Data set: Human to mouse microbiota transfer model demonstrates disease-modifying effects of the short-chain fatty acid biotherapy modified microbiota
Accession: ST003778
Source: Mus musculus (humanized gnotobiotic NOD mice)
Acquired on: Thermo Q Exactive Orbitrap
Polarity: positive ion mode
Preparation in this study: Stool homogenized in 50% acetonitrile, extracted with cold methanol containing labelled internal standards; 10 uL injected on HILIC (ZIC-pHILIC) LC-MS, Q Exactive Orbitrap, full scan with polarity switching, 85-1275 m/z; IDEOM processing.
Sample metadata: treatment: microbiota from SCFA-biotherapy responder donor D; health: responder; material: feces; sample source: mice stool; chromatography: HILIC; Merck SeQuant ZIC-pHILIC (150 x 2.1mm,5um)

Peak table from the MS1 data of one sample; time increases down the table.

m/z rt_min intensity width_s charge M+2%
176.0911 15.92 1.1e6 10 - -
321.0661 15.93 2.5e6 15 2 -
298.1042 15.93 1.9e6 25 - -
339.1550 15.93 1.6e6 12 1 -
275.1724 15.95 2.6e6 15 - -
359.1197 15.95 1.6e6 16 - -
189.0988 15.95 1.0e6 12 - -
380.2035 15.97 1.5e6 21 1 -
118.0614 15.97 1.1e6 14 - -
144.1023 15.98 2.4e6 36 - -
365.1062 15.98 1.5e6 45 - -
390.1998 15.98 1.0e6 22 - -
418.2050 16.00 1.2e6 15 1 -
332.1572 16.01 4.2e6 15 1 -
267.1345 16.01 1.6e6 15 - -
413.2404 16.01 1.5e6 13 1 -
209.6067 16.01 9.7e5 18 - -
260.1360 16.03 3.1e6 15 - -
464.1994 16.03 2.2e6 15 - -
472.2081 16.03 1.7e6 30 - -
200.6013 16.03 1.2e6 12 - -
253.1186 16.03 1.0e6 10 - -
370.1730 16.03 9.9e5 17 - -
364.1707 16.04 1.9e6 15 2 -
294.1305 16.04 1.8e6 29 - -
248.1610 16.06 3.4e6 17 1 -
230.1870 16.06 3.1e6 23 - -
310.1767 16.06 2.2e6 18 - -
256.1065 16.06 2.0e6 19 - -
398.1921 16.06 1.5e6 18 - -
271.1287 16.06 1.1e6 16 - -
375.1766 16.07 1.9e6 18 - -
313.1512 16.07 1.4e6 15 - -
307.0963 16.07 1.4e6 16 - -
192.1389 16.07 1.2e6 70 - -
158.1181 16.07 1.0e6 40 - -
233.1503 16.09 3.3e6 15 - -
351.1768 16.09 3.2e6 37 - -
270.1454 16.09 2.1e6 21 - -
282.1546 16.09 1.2e6 14 - -
